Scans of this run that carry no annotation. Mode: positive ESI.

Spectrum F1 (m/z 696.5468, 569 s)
189.1224 = 193 / 198.1278 = 266 / 358.2634 = 999 / 358.7650 = 439 / 359.2666 = 123 / 361.2710 = 941 / 362.2744 = 88 / 377.2365 = 75

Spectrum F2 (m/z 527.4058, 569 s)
98.9757 = 152 / 116.9858 = 58 / 189.1216 = 999 / 198.1276 = 833 / 335.2254 = 63 / 358.2626 = 590 / 358.7658 = 215 / 359.2669 = 65 / 377.2367 = 323 / 378.2395 = 76

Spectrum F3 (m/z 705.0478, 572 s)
189.1223 = 232 / 198.1261 = 189 / 358.2645 = 345 / 358.7658 = 174 / 361.2718 = 420 / 362.2737 = 281 / 363.2831 = 263 / 364.2885 = 141 / 367.2826 = 999 / 368.2834 = 208

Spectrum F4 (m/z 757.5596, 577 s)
184.0731 = 123 / 245.0478 = 151 / 353.2667 = 139 / 357.2791 = 272 / 358.2828 = 89 / 377.2677 = 727 / 378.2691 = 147 / 403.2821 = 999 / 404.2882 = 218 / 427.2801 = 85

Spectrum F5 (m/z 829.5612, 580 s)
277.2102 = 34 / 426.2735 = 999 / 427.2799 = 606 / 428.2834 = 131 / 829.5565 = 345

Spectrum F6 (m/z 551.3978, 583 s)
131.0018 = 157 / 149.0118 = 216 / 167.0232 = 163 / 197.1191 = 252 / 263.2376 = 144 / 319.1935 = 356 / 337.2049 = 999 / 338.2063 = 227 / 374.2574 = 232 / 374.7589 = 125

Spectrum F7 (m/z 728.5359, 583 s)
197.1196 = 182 / 206.1252 = 63 / 243.1437 = 85 / 319.1945 = 55 / 337.2049 = 182 / 374.2584 = 890 / 374.7601 = 427 / 375.2565 = 170 / 377.2657 = 999 / 378.2696 = 103

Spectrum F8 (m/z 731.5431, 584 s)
197.1200 = 64 / 337.2045 = 59 / 374.2579 = 198 / 374.7604 = 107 / 375.2553 = 75 / 377.2657 = 999 / 378.2692 = 237 / 379.2718 = 31

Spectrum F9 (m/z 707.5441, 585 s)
353.2674 = 583 / 354.2715 = 136 / 375.2507 = 999 / 376.2549 = 242 / 377.2674 = 891 / 378.2707 = 190

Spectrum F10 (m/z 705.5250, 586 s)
353.2676 = 234 / 354.2697 = 45 / 375.2507 = 999 / 376.2541 = 183 / 377.2663 = 245 / 378.2702 = 31

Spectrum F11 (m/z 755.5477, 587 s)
349.1988 = 31 / 375.2496 = 999 / 376.2527 = 287 / 377.2656 = 223 / 399.2549 = 41 / 400.2557 = 33 / 403.2828 = 810 / 404.2864 = 204

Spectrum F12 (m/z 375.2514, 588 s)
125.0211 = 38 / 136.0386 = 58 / 151.9900 = 37 / 154.0490 = 37 / 169.0133 = 56 / 189.0076 = 38 / 275.0904 = 41 / 317.1765 = 43 / 335.1900 = 118 / 375.2507 = 999

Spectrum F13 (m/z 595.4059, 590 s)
95.0871 = 173 / 109.1024 = 116 / 159.1022 = 103 / 165.0907 = 155 / 297.2119 = 93 / 317.1809 = 999 / 318.1846 = 156 / 335.1895 = 665 / 336.1959 = 141 / 339.2861 = 161

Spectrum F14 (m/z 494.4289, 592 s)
98.9760 = 305 / 178.1306 = 436 / 187.1351 = 999 / 196.1402 = 836 / 205.1471 = 320 / 297.2080 = 453 / 315.2190 = 243 / 336.2794 = 843 / 336.7812 = 295 / 355.2530 = 206

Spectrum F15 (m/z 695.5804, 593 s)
125.0218 = 31 / 339.2866 = 880 / 340.2907 = 181 / 375.2495 = 546 / 376.2530 = 587 / 377.2628 = 163 / 378.2603 = 48 / 379.2810 = 999 / 380.2854 = 197

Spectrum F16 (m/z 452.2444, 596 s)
165.0907 = 390 / 166.0511 = 201 / 215.1066 = 511 / 229.1254 = 116 / 299.1971 = 161 / 434.2299 = 355 / 435.2375 = 216 / 436.2823 = 779 / 437.2865 = 140 / 452.2415 = 999

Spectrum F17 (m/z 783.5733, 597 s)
343.2597 = 34 / 357.2775 = 46 / 399.2506 = 49 / 400.2525 = 48 / 401.2646 = 187 / 402.2704 = 42 / 403.2819 = 999 / 404.2845 = 279 / 405.2868 = 36

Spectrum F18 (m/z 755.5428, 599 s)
374.3021 = 32 / 375.2505 = 999 / 376.2529 = 245 / 377.2581 = 31 / 401.2624 = 43 / 403.2825 = 521 / 404.2855 = 160

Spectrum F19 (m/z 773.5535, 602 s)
333.2407 = 31 / 393.2614 = 760 / 394.2638 = 173 / 401.2657 = 320 / 402.2692 = 118 / 403.2813 = 999 / 404.2865 = 291 / 405.2900 = 46

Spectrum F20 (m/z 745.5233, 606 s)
375.2508 = 999 / 376.2545 = 247 / 393.2609 = 855 / 394.2654 = 211

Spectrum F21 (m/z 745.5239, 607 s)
125.0217 = 34 / 375.2509 = 999 / 376.2549 = 234 / 393.2613 = 950 / 394.2644 = 224 / 395.2671 = 30

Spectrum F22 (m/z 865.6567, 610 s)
227.1049 = 69 / 321.2783 = 48 / 403.2820 = 353 / 404.2860 = 113 / 483.3460 = 142 / 484.3510 = 214 / 485.3599 = 999 / 486.3634 = 241 / 487.3639 = 41

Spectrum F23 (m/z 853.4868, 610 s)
317.1582 = 111 / 375.1987 = 179 / 403.2817 = 198 / 437.2190 = 999 / 438.2258 = 115 / 439.2119 = 244 / 469.3372 = 138 / 471.1884 = 123 / 485.3640 = 192 / 486.3651 = 145

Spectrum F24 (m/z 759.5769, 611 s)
184.0738 = 42 / 379.2818 = 278 / 380.2863 = 56 / 401.2668 = 153 / 402.2710 = 42 / 403.2827 = 999 / 404.2859 = 293 / 405.2965 = 84

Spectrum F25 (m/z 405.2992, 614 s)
119.0852 = 57 / 136.0390 = 79 / 154.0478 = 56 / 158.9733 = 47 / 233.0880 = 47 / 321.2103 = 79 / 323.2322 = 44 / 387.3145 = 47 / 403.2931 = 116 / 405.2965 = 999

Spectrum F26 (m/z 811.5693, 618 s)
401.2665 = 216 / 402.2710 = 53 / 433.2921 = 999 / 434.2954 = 263 / 435.2968 = 47

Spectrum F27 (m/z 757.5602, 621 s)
379.2835 = 216 / 380.2838 = 53 / 401.2667 = 999 / 402.2701 = 277 / 403.2739 = 31

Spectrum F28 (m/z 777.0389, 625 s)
209.1200 = 59 / 218.1255 = 52 / 398.2584 = 174 / 398.7600 = 89 / 401.2662 = 999 / 402.2695 = 154

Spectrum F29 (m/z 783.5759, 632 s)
401.2664 = 999 / 402.2697 = 332 / 403.2734 = 44 / 405.2975 = 668 / 406.3008 = 66

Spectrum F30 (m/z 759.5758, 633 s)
377.2660 = 999 / 378.2701 = 224 / 379.2737 = 38 / 401.2658 = 34 / 405.2976 = 782 / 406.3013 = 224

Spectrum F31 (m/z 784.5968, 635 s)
401.2666 = 488 / 402.2708 = 124 / 405.2975 = 999 / 406.3015 = 128

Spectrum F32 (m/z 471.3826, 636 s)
121.0965 = 72 / 160.0403 = 175 / 177.0949 = 52 / 194.0453 = 66 / 196.0611 = 119 / 208.0588 = 50 / 209.0746 = 62 / 238.0927 = 48 / 339.2038 = 66 / 471.3806 = 999

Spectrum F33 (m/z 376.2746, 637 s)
131.0009 = 277 / 135.1144 = 113 / 149.0146 = 136 / 167.0193 = 102 / 208.9953 = 78 / 223.0494 = 315 / 321.2098 = 244 / 339.2227 = 999 / 340.2242 = 133 / 357.2261 = 81

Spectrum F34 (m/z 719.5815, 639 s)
360.2815 = 36 / 363.2869 = 999 / 364.2912 = 246 / 365.2926 = 42 / 377.2675 = 241 / 378.2698 = 53 / 379.2829 = 267 / 380.2839 = 47

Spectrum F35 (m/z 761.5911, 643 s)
287.2732 = 33 / 305.2835 = 34 / 377.2665 = 182 / 378.2700 = 45 / 379.2819 = 460 / 380.2861 = 115 / 405.2978 = 999 / 406.3013 = 267 / 407.3040 = 32

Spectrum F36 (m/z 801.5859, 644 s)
401.2708 = 52 / 402.2692 = 37 / 405.2986 = 510 / 406.3023 = 135 / 416.2822 = 47 / 417.2794 = 30 / 419.2766 = 999 / 420.2793 = 276 / 421.2798 = 33

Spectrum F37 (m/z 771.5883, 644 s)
211.1378 = 144 / 301.2141 = 105 / 377.2673 = 540 / 378.2722 = 113 / 389.2672 = 451 / 390.2715 = 138 / 391.3183 = 132 / 405.2972 = 452 / 406.3020 = 101 / 419.2767 = 999

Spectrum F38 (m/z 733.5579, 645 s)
377.2662 = 999 / 378.2699 = 243 / 379.2802 = 166 / 380.2843 = 33

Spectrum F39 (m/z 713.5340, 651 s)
177.0551 = 61 / 247.2424 = 68 / 265.2537 = 167 / 339.2904 = 118 / 357.2410 = 572 / 357.2976 = 45 / 358.2423 = 105 / 359.2533 = 61 / 379.2814 = 999 / 380.2868 = 214

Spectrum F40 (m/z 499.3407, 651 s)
140.0683 = 151 / 187.9754 = 61 / 205.9885 = 75 / 228.9803 = 73 / 265.0480 = 77 / 295.0599 = 75 / 310.0830 = 80 / 383.1899 = 81 / 481.3362 = 68 / 499.3408 = 999

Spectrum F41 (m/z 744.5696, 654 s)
210.1313 = 77 / 339.2224 = 89 / 365.1364 = 116 / 375.1966 = 97 / 379.2866 = 201 / 388.2762 = 154 / 388.7772 = 79 / 403.2809 = 999 / 404.2841 = 228 / 741.5547 = 107

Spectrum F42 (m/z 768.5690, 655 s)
210.1280 = 149 / 303.2683 = 149 / 377.2407 = 107 / 400.2738 = 350 / 400.7763 = 280 / 401.2376 = 159 / 403.2821 = 999 / 404.2850 = 247 / 765.5615 = 542 / 766.5640 = 443

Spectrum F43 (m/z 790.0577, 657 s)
303.2682 = 999 / 375.2010 = 332 / 395.2101 = 276 / 403.2813 = 355 / 404.2861 = 514 / 405.2889 = 514 / 409.2634 = 231 / 437.2189 = 524 / 438.2256 = 328 / 439.2173 = 298

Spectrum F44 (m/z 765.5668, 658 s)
403.2823 = 999 / 404.2859 = 245 / 765.5611 = 681

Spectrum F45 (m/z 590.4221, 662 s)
210.1272 = 999 / 219.1321 = 377 / 321.2813 = 299 / 359.2249 = 772 / 377.2366 = 730 / 378.2381 = 180 / 400.2732 = 357 / 400.7752 = 199 / 401.2360 = 432 / 419.2465 = 258

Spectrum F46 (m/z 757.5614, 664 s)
377.2661 = 260 / 378.2689 = 59 / 403.2812 = 999 / 404.2843 = 254

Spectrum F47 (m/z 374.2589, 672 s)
95.0486 = 148 / 98.9741 = 137 / 113.0594 = 999 / 219.0196 = 131 / 277.2530 = 242 / 295.2635 = 290 / 333.2098 = 135 / 351.2209 = 590 / 369.2308 = 318 / 370.2295 = 112

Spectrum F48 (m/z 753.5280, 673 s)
377.2660 = 999 / 378.2701 = 225 / 399.2508 = 631 / 400.2539 = 181 / 403.2831 = 51

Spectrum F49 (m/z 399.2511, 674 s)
95.0837 = 70 / 115.9631 = 167 / 117.9561 = 57 / 133.9734 = 65 / 175.1537 = 73 / 199.0331 = 72 / 277.2522 = 47 / 298.9732 = 64 / 337.1935 = 57 / 399.2484 = 999

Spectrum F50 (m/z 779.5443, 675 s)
392.2789 = 84 / 399.2502 = 666 / 400.2538 = 216 / 401.2550 = 34 / 403.2816 = 999 / 404.2856 = 229 / 405.2955 = 70

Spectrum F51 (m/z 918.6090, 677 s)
319.2386 = 53 / 337.2520 = 256 / 338.2547 = 54 / 357.2784 = 55 / 490.2952 = 999 / 491.2974 = 346 / 492.3065 = 75 / 508.3058 = 120 / 509.3173 = 57 / 526.3201 = 70

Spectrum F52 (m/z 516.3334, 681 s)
104.0499 = 33 / 132.0428 = 42 / 134.0611 = 376 / 160.0395 = 653 / 161.0408 = 86 / 178.0501 = 999 / 179.0550 = 90 / 196.0604 = 199 / 238.0711 = 574 / 239.0762 = 73

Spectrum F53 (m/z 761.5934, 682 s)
381.2978 = 436 / 382.3013 = 92 / 403.2822 = 999 / 404.2850 = 261

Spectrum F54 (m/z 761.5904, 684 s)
381.2973 = 436 / 382.3011 = 115 / 403.2820 = 999 / 404.2855 = 268 / 405.2889 = 40

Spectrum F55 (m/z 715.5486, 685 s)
177.0550 = 134 / 335.2542 = 999 / 336.2594 = 199 / 403.2820 = 264 / 404.2864 = 37

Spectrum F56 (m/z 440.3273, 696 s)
158.0336 = 273 / 159.0393 = 25 / 160.0508 = 36 / 165.0949 = 14 / 176.0455 = 16 / 191.0038 = 12 / 199.0740 = 28 / 305.2827 = 138 / 306.2847 = 37 / 440.3258 = 999

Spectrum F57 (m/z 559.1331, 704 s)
225.0438 = 39 / 226.0501 = 41 / 227.0408 = 26 / 285.0144 = 54 / 287.0088 = 44 / 299.0622 = 37 / 301.0616 = 38 / 302.0703 = 31 / 357.0710 = 47 / 559.1319 = 999

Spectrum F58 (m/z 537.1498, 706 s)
223.0632 = 512 / 225.0431 = 717 / 267.0007 = 175 / 281.0520 = 170 / 285.0086 = 999 / 286.0069 = 250 / 299.0616 = 625 / 300.0626 = 188 / 355.0692 = 705 / 356.0699 = 241

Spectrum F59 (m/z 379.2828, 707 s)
133.0994 = 69 / 135.1158 = 67 / 148.9662 = 84 / 157.0120 = 71 / 158.9945 = 61 / 194.9751 = 60 / 215.0239 = 62 / 279.2745 = 67 / 297.2803 = 87 / 379.2814 = 999

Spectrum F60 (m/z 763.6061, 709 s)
379.2817 = 999 / 380.2853 = 253 / 407.3130 = 510 / 408.3167 = 125

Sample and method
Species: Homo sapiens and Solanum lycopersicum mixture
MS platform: maXis
This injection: serum percent: 0; material: mixture of human serum (NIST SRM 1950), human fecal extracts and tomato seedling extract; extract: 70/30 methanol/water, SPE Oasis HLB
Project: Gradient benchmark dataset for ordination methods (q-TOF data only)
